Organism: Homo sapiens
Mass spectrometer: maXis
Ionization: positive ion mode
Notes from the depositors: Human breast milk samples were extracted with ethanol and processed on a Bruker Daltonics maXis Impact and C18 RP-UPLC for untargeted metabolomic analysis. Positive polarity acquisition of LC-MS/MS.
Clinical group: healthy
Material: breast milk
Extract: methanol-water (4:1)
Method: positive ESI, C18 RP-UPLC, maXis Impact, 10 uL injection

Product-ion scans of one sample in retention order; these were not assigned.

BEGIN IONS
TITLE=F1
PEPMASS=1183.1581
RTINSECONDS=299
1143.6533 16
1059.6246 17
862.4779 19
624.3606 18
598.3014 21
473.2409 18
453.2435 25
437.2602 15
436.2537 40
422.2389 15
410.2393 18
388.1663 19
354.1748 25
327.1671 20
323.1727 20
310.2099 16
268.1620 17
227.1154 18
226.1181 100
211.1441 51
198.1226 20
183.1505 47
END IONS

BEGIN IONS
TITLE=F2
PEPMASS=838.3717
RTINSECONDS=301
453.2462 14
436.2533 15
354.1742 26
340.1680 17
323.1701 23
318.1422 18
268.1628 19
245.1254 21
233.1275 15
227.0994 19
226.1526 16
226.1180 100
217.1314 16
212.1434 14
211.1441 44
199.1076 15
198.1235 22
183.1500 47
136.0738 17
129.1031 15
115.0876 18
110.0735 19
END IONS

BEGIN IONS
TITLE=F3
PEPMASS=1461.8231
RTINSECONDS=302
1407.9683 19
1059.6177 18
862.4782 28
697.3662 16
624.3749 25
606.3593 18
598.2997 43
511.2830 39
487.2436 16
470.2401 25
436.2560 50
408.2673 26
354.1766 16
327.1705 26
323.1703 22
257.1251 21
245.1312 18
244.1236 17
226.1182 100
211.1435 38
183.1486 21
129.1017 16
END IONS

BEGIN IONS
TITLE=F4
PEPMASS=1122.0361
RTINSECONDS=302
1059.6128 14
721.4147 12
624.3766 11
598.3060 15
511.2857 14
507.2180 11
480.3145 12
473.2375 15
437.2575 17
436.2500 26
388.1649 11
354.1815 14
339.2017 13
325.1852 14
323.1678 28
282.1783 11
227.1214 13
226.1171 100
211.1420 31
198.1218 20
183.1493 41
169.1351 11
END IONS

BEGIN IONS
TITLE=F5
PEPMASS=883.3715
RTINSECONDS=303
753.4417 10
640.3763 14
624.3698 10
598.3076 10
507.2215 16
436.2544 17
408.2545 9
354.1766 12
341.1803 24
327.1674 13
323.1712 17
309.1549 10
245.1277 12
227.1199 12
226.1518 9
226.1186 100
211.1434 36
198.1224 13
197.1295 9
183.1484 34
115.0849 9
110.0720 13
END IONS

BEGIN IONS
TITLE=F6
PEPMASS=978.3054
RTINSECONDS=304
624.3721 27
598.3020 12
578.3018 13
566.3250 13
507.2183 12
453.2464 23
436.2515 27
367.2316 14
354.1755 15
340.1624 13
327.1626 13
323.1701 15
268.1633 12
227.1194 12
226.1180 100
217.1311 12
211.1425 51
198.1234 16
197.1279 14
183.1487 52
115.0880 18
110.0706 13
END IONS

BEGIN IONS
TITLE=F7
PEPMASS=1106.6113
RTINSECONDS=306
946.5180 11
625.3667 13
624.3677 11
598.3079 14
470.2410 14
453.2491 18
437.2559 13
436.2515 11
422.2367 11
408.2625 11
354.1766 12
339.2037 13
327.1667 20
323.1698 27
245.1267 15
227.1205 16
226.1185 100
211.1443 32
203.1199 23
198.1246 18
197.1282 22
183.1489 26
END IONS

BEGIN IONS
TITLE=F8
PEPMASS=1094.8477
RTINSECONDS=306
1059.6102 13
946.5450 16
862.4745 14
624.3663 12
598.2944 18
507.2256 17
453.2419 13
448.2283 15
440.2545 12
436.2532 21
408.2517 12
354.1755 14
339.2090 20
327.1608 13
323.1731 17
268.1641 13
245.1290 19
226.1173 100
211.1415 42
183.1481 50
169.1356 16
129.1044 17
END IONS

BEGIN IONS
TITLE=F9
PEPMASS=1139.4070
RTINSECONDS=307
1060.6176 12
1059.6132 15
905.4757 14
862.4825 14
697.3708 13
640.3718 12
624.3719 16
598.2972 24
578.3173 15
511.2860 13
507.2205 16
470.2463 12
453.2520 15
436.2532 39
354.1745 14
327.1651 24
323.1721 38
226.1173 100
212.1492 16
211.1419 43
183.1495 45
169.0951 12
END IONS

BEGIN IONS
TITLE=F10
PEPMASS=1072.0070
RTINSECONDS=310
1060.6299 19
946.5263 16
905.4819 17
753.4403 15
640.3819 15
624.3690 28
598.3027 27
511.2869 22
507.2205 20
470.2443 15
437.2540 16
436.2550 23
396.2198 16
354.1775 20
327.1645 17
323.1716 30
226.1186 100
211.1444 46
198.1238 18
197.1310 21
183.1481 48
110.0711 18
END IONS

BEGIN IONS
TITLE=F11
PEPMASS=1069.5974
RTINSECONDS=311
1059.6163 14
946.5327 16
641.3759 15
640.3674 14
624.3735 23
598.3032 17
511.2837 21
507.2215 18
470.2431 17
453.2450 18
437.2536 17
436.2563 27
354.1794 26
327.1664 14
323.1696 38
226.1174 100
217.1338 15
211.1419 22
198.1259 22
197.1311 20
183.1488 31
115.0864 15
END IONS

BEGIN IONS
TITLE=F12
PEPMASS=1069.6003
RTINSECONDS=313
1059.6262 14
1016.0674 17
862.4814 13
697.3724 15
640.3742 11
631.3682 12
624.3745 15
533.3135 12
507.2148 16
470.2379 19
453.2428 12
436.2543 27
388.1648 13
354.1803 12
323.1737 26
280.1643 12
226.1184 100
211.1418 33
198.1248 17
183.1499 35
181.0949 11
136.0748 13
END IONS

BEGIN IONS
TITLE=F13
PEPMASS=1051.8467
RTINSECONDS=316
862.4710 14
697.3703 14
624.3733 21
598.3000 31
511.2850 17
493.2741 12
470.2442 15
453.2459 19
452.2854 12
436.2531 36
354.1758 23
339.2034 16
323.1722 21
226.1181 100
212.1433 12
211.1448 50
203.1201 17
198.1248 15
197.1290 14
183.1487 39
169.1326 21
155.1170 17
END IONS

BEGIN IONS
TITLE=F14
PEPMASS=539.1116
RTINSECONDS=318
539.1107 100
537.0908 11
483.1153 9
482.0912 9
480.1985 8
480.0966 10
453.0853 8
421.0866 9
410.0959 8
393.0528 8
308.9459 7
305.8589 7
305.0435 8
297.1004 10
265.2795 8
257.0589 9
242.9736 7
188.9560 7
184.0700 12
182.9346 7
178.8957 8
147.0916 8
END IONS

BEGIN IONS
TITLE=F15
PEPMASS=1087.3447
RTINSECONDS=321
946.5453 18
697.3587 20
624.3745 23
598.2997 17
511.2807 17
470.2493 19
453.2373 21
436.2568 42
426.2318 18
388.1709 18
354.1742 24
339.2009 25
323.1736 18
309.1611 20
286.1382 35
268.1301 27
226.1189 100
211.1431 48
198.1239 26
183.1467 45
169.1309 27
115.0865 18
END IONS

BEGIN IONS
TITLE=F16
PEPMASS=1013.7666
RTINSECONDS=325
912.4357 15
854.2263 15
624.3727 17
583.8358 14
410.2341 19
409.2585 19
354.1756 20
323.1725 20
310.2160 14
261.1209 18
227.1732 19
226.1519 21
226.1167 100
217.1328 30
211.1434 51
199.1399 14
198.1214 17
183.1487 37
183.1158 15
136.0729 16
115.0869 18
102.0734 16
END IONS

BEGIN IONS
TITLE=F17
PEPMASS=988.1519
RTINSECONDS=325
933.4969 19
903.2524 27
889.5227 18
640.3746 17
624.3766 34
598.2915 21
511.2923 23
453.2486 17
436.2498 23
380.2013 16
355.1834 16
354.1754 20
323.1643 22
309.1546 16
243.1420 16
226.1179 100
211.1422 38
198.1248 51
197.1270 29
195.0782 18
183.1491 59
115.0868 18
END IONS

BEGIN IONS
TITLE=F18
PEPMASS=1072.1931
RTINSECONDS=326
946.5266 18
624.3773 31
598.3087 23
569.3101 23
552.3110 19
511.2855 21
453.2507 25
436.2582 42
422.2397 23
354.1734 22
323.1666 22
257.1250 20
233.1244 18
226.1534 26
226.1183 100
217.1357 31
212.1463 18
211.1425 54
197.1289 18
184.1502 21
183.1472 31
169.0972 19
END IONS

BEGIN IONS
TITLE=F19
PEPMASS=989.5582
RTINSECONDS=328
753.4421 14
697.3679 15
640.3736 18
624.3708 28
511.2831 20
470.2452 20
453.2400 14
436.2567 49
426.2346 14
356.1931 16
339.2009 17
327.1642 18
323.1716 24
309.1520 15
227.1216 17
226.1188 100
211.1438 20
185.0930 17
183.1495 55
169.1345 16
115.0851 29
86.0954 20
END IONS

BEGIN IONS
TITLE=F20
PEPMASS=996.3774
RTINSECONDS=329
947.5231 15
928.1724 15
812.4460 14
697.3710 16
578.3275 14
485.2906 14
470.2448 13
396.2221 19
381.2146 14
355.1785 13
340.1707 15
309.1572 22
261.1229 14
245.1268 13
233.1262 16
227.0959 19
226.1178 100
217.1369 16
211.1442 14
198.1204 30
197.1275 27
183.1467 38
END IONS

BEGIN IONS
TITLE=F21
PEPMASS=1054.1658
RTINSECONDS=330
784.9450 16
697.3684 20
664.4271 20
511.2880 19
453.2905 16
436.2564 25
422.2431 23
354.1760 43
339.2047 26
328.1630 17
327.1644 18
323.1715 15
280.1649 16
243.1436 21
226.1181 100
217.1333 22
211.1437 65
198.1302 19
197.1276 23
183.1467 24
169.1322 29
169.0992 16
END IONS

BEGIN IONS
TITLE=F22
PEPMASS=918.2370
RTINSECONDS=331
641.3800 14
640.8864 15
624.3856 17
598.3007 18
549.3212 14
487.2506 14
453.2368 14
436.2565 21
408.2640 19
360.1642 14
354.1765 36
309.1490 14
226.1174 100
211.1457 21
209.0928 14
205.1198 17
198.1219 21
184.1551 17
183.1477 70
159.0901 15
115.0850 28
110.0699 16
END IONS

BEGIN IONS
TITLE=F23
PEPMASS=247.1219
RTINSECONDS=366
247.1208 100
229.2060 8
229.1116 49
212.1039 9
211.1017 56
206.1617 8
195.1295 10
190.9573 8
159.0427 7
155.0143 7
149.1030 7
149.0202 8
147.0424 8
146.9931 7
140.0046 8
139.0038 8
133.0217 8
131.0373 10
108.9959 9
96.9950 9
END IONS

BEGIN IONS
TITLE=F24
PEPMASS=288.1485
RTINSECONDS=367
283.1368 10
269.1236 4
266.1346 16
265.1306 100
248.1206 6
247.1207 47
229.1103 18
211.1005 13
END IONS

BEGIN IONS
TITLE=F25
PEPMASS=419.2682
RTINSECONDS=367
283.1418 10
266.1339 10
265.1313 100
248.1229 5
247.1224 56
230.1135 6
229.1096 23
211.0986 7
END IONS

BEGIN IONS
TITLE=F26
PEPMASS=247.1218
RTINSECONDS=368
247.1234 100
229.1091 34
221.1479 17
212.1102 16
211.0980 49
207.0654 13
203.0248 13
196.9066 13
186.9858 12
180.1277 13
175.0854 16
169.9878 13
151.1316 13
149.0145 18
125.0414 13
124.0859 16
104.0618 17
83.9766 15
END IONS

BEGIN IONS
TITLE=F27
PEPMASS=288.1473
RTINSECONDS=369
284.1589 6
283.1381 16
266.1287 12
265.1294 100
264.1591 6
255.9561 6
254.9798 4
251.1150 6
249.1520 5
248.1214 11
247.1208 66
232.1189 5
229.1111 24
213.0093 5
212.1107 6
211.0963 8
193.0693 5
183.0681 5
175.0260 4
131.0038 6
129.0214 5
104.9638 4
END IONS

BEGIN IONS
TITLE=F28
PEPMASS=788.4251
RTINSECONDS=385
753.4142 9
752.3926 9
676.7753 8
605.5657 9
604.5411 9
603.5333 9
590.3501 11
573.3453 9
572.3313 15
544.3165 13
543.3292 22
542.3248 100
465.3093 10
310.3097 10
276.0615 21
220.0379 17
188.0941 10
186.0799 9
184.0735 39
152.0700 20
140.0690 25
122.0618 14
END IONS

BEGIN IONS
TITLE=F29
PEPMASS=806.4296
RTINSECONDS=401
770.4135 4
608.3569 6
590.3435 15
561.3336 28
560.3327 66
543.3326 11
542.3211 15
482.3210 5
464.3205 4
342.3105 16
341.3051 100
294.0735 8
220.0359 18
206.0995 5
188.0867 5
170.0840 7
152.0702 9
122.0594 6
END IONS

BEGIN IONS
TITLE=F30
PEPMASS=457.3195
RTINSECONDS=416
311.1761 7
294.1651 5
293.1639 48
277.1848 6
276.1554 14
275.1534 100
257.1425 26
239.1320 11
END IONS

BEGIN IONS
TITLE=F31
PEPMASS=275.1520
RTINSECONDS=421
275.1530 100
258.1501 4
257.2894 2
257.1405 15
241.1599 3
240.1562 2
239.1321 17
233.0796 2
225.1279 2
220.9942 2
218.0394 2
193.0742 2
189.0722 2
167.0640 2
160.0922 2
151.0930 2
151.0384 2
150.9802 2
146.9967 2
136.9894 2
124.9882 1
111.0474 2
END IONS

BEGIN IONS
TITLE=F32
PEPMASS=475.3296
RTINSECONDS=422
439.3031 6
318.9863 4
311.1646 7
294.1658 5
293.1636 39
279.0312 5
276.1567 18
275.9107 5
275.1529 100
257.1400 21
239.1298 19
END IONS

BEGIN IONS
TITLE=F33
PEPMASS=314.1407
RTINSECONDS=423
311.1737 8
294.1712 7
293.1660 61
291.1222 11
276.1558 33
275.2482 7
275.1533 100
273.1081 10
271.0972 7
258.1436 10
257.1416 20
241.1435 7
239.1377 24
235.0985 7
231.0939 7
215.0545 7
173.9923 14
154.0404 6
149.0589 30
111.0804 7
105.0334 18
97.0663 9
END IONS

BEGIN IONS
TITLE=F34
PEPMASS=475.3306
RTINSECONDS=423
312.1714 5
293.1628 56
279.1452 8
276.1557 7
275.3369 8
275.1511 100
258.0333 5
257.1439 23
239.1283 8
213.0055 4
END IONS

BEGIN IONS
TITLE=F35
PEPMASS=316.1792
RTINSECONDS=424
311.1732 10
294.3187 6
293.1630 62
281.1085 6
276.1588 8
275.1558 100
258.1503 9
257.1399 36
240.1303 6
239.1302 24
210.0461 5
190.9582 5
172.9930 6
158.0211 5
150.9566 5
149.0597 37
134.9919 6
119.0892 5
116.9817 8
113.9539 6
105.0528 5
105.0314 8
END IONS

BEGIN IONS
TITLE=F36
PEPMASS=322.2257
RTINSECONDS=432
304.2028 22
303.1822 100
302.1705 9
300.1288 8
299.1299 8
297.1113 6
295.1068 6
285.2406 7
285.1720 42
283.1642 6
275.1556 6
267.1644 14
223.0510 30
199.0270 6
197.0997 6
183.0381 6
167.0235 13
150.1035 6
149.0142 19
131.0018 13
109.1011 9
108.9594 7
END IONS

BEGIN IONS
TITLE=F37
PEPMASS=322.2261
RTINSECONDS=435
304.1903 7
303.1819 100
301.1728 11
299.1294 9
286.1833 13
285.1759 28
283.1638 13
268.1655 8
267.1649 16
265.1469 10
223.0489 22
208.0856 8
207.0507 8
189.0142 7
167.0230 22
149.0128 31
134.9958 10
131.0008 12
123.1155 7
108.9613 7
100.9902 8
98.9760 11
END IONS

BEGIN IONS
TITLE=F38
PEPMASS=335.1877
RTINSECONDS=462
335.1895 81
329.1232 11
318.1846 24
317.1783 100
245.1040 12
241.0756 8
215.0196 7
189.0080 22
185.0096 10
176.9866 11
174.9864 14
170.9921 15
169.0159 9
165.0241 6
164.9952 7
164.0142 6
156.9784 6
154.9994 6
151.0224 6
140.9898 9
130.9998 8
128.9904 6
END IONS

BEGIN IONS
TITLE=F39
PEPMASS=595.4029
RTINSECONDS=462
353.2027 5
336.1947 22
335.1899 100
318.1803 19
317.1780 87
END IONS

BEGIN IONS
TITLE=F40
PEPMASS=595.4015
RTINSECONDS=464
337.1979 4
336.1926 15
335.1892 100
318.1805 10
317.1792 67
END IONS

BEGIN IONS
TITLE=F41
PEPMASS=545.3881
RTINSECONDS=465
353.2036 5
336.1922 16
335.1879 100
318.1782 20
317.2620 7
317.1789 67
204.0312 4
163.1473 5
140.0676 6
END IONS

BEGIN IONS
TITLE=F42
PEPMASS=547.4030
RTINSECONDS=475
331.2233 5
330.2019 11
329.1990 100
313.2072 7
312.1926 13
311.1880 89
295.1880 5
294.1863 4
293.1782 23
END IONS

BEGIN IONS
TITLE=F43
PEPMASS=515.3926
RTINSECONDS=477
406.2571 10
405.2513 13
388.2443 8
387.2402 49
351.2625 5
350.7595 15
350.2561 46
349.2215 13
335.2154 5
332.2187 19
331.2163 100
313.2726 20
313.2044 25
295.1927 17
240.1492 10
231.1410 42
224.0534 9
223.0484 66
167.0215 32
149.0108 10
131.0006 13
112.0266 14
END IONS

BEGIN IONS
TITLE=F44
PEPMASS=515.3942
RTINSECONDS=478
405.2533 44
388.2434 12
387.2402 98
351.2633 14
350.7593 14
350.2560 69
349.2184 16
333.2149 16
332.2158 16
331.2138 100
314.2044 16
313.2694 18
313.2066 43
295.1938 28
240.1451 14
231.1435 61
223.0490 79
209.0295 10
167.0237 41
149.0132 21
131.0015 19
112.0284 30
END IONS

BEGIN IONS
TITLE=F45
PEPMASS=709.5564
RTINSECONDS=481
380.2858 21
379.2820 94
354.2708 25
353.2665 100
END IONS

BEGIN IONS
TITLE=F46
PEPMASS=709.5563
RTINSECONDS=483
380.2835 24
379.2824 84
361.2036 8
355.2757 4
354.2700 29
353.2673 100
343.1900 5
END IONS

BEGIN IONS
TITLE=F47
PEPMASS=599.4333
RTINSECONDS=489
356.2215 4
355.2153 26
338.2070 24
337.2056 100
320.1980 5
319.1957 22
END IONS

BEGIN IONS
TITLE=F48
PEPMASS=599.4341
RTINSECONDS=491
356.2196 4
355.2168 20
338.2052 9
337.2047 100
319.1945 24
END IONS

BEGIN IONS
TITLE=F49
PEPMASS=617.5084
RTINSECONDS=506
617.5020 100
602.9257 19
540.0040 82
484.9389 20
481.1914 21
478.0533 26
477.9914 59
475.9899 27
455.9953 24
441.2128 22
390.8410 21
365.0969 19
337.1028 51
331.9565 26
314.2971 29
248.9794 24
247.9345 21
238.0516 23
237.1290 27
190.0109 20
173.0048 21
99.1038 19
END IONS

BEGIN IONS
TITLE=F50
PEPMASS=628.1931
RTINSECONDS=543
373.0815 11
361.0298 8
360.0283 10
359.0278 39
357.0708 15
356.0726 31
355.0686 100
343.0067 9
303.0209 12
300.0652 12
299.0626 59
286.0116 11
285.0084 25
283.0487 8
281.0550 16
268.0028 13
266.9997 11
226.0473 11
225.0440 37
224.0661 25
223.0624 50
167.0551 18
END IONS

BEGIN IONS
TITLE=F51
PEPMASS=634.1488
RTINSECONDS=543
634.1509 100
596.6746 14
591.4282 11
373.0797 17
365.1031 24
362.0348 16
361.0328 11
359.0575 15
358.0655 21
357.0715 14
355.0631 25
301.0768 11
287.0089 10
270.9966 13
267.9973 11
228.0469 28
223.0609 22
222.9084 12
166.9844 12
END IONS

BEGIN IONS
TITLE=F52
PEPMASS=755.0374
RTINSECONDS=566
737.5161 11
679.4531 18
669.4354 12
621.4115 24
576.5111 13
564.3854 11
563.4086 11
505.3268 11
487.3322 10
447.2947 14
389.2525 30
336.2752 11
313.1980 14
264.2779 16
235.0666 11
232.1232 11
193.1449 11
184.0735 100
175.1341 15
157.1028 11
117.0999 13
87.0439 10
END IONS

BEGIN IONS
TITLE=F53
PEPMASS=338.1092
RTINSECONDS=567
309.9084 76
295.1872 55
284.2990 97
268.1718 62
254.8582 57
239.1146 60
238.8880 65
220.8760 60
219.8682 75
207.1114 58
198.1888 74
192.0633 58
184.0701 100
172.9872 65
158.9970 62
149.0133 70
133.0594 67
123.1072 55
120.0804 72
93.0662 72
91.0563 82
88.0752 93
END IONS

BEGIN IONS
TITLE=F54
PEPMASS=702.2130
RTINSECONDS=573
430.0872 6
429.0891 15
373.0836 9
371.0998 18
360.0333 15
359.0283 39
357.0686 18
356.0710 28
355.0712 100
341.0173 16
303.0263 7
301.0580 9
300.0619 14
299.0611 51
286.0144 6
285.0092 23
281.0498 15
225.0405 23
224.0650 6
223.0643 43
184.0731 90
167.0553 17
END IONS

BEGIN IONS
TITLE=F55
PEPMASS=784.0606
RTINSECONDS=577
762.5132 4
737.5156 7
679.4541 7
622.4313 4
621.4146 5
617.5146 4
564.3733 9
563.3843 5
505.3399 8
447.2946 17
389.2412 4
371.2416 5
331.2083 4
185.1137 4
184.0745 100
175.1370 9
157.1190 11
115.0736 6
108.0866 4
END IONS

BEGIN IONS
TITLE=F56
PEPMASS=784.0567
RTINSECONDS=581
679.4591 10
677.4352 5
617.5338 7
603.5375 8
563.3855 18
505.3276 8
474.1635 6
447.2907 8
445.2706 7
389.2466 10
387.2364 8
349.2535 9
321.1559 7
234.1841 6
186.0810 6
185.0748 6
184.0719 100
175.1367 8
136.1183 7
124.0837 6
END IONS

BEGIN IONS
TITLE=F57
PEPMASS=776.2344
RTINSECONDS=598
431.0935 7
430.0871 7
429.0898 25
373.0853 16
372.0990 10
371.1022 23
361.0307 7
360.0304 18
359.0269 35
357.0664 21
356.0712 31
355.0708 100
341.0181 8
301.0583 9
300.0626 17
299.0630 55
285.0092 32
282.0509 9
281.0505 10
225.0414 18
223.0632 35
167.0553 10
END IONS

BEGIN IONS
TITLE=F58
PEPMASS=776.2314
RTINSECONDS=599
431.0937 9
430.0985 7
429.0895 24
373.0841 18
372.1038 11
371.0997 27
360.0295 8
359.0283 47
357.0659 16
356.0729 45
355.0707 100
341.0154 15
303.0180 14
301.0595 10
300.0643 32
299.0641 68
297.0826 14
285.0086 30
281.0514 17
225.0407 17
223.0627 37
167.0548 15
END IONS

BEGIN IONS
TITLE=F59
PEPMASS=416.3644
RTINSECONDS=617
416.3628 22
205.1218 6
191.1051 25
177.0897 8
163.0748 5
152.0806 13
151.0753 100
150.0673 16
123.0792 5
END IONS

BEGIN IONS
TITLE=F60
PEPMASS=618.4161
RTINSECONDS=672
573.3975 20
558.0186 28
540.0010 100
477.9889 100
476.0310 18
448.2541 18
444.9416 20
331.9476 19
309.9590 26
265.9142 22
227.2003 27
165.0923 21
119.9962 34
119.9516 26
117.0624 20
END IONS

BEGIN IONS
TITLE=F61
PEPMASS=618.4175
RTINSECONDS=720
574.4039 27
573.3854 21
540.0066 100
477.9956 86
475.9893 24
456.0194 23
455.9693 24
447.2678 29
432.6905 27
416.9514 27
339.1539 26
317.2674 21
283.0616 21
280.0183 22
247.9912 22
247.2061 30
175.1145 24
151.0993 26
115.9706 20
91.0519 20
END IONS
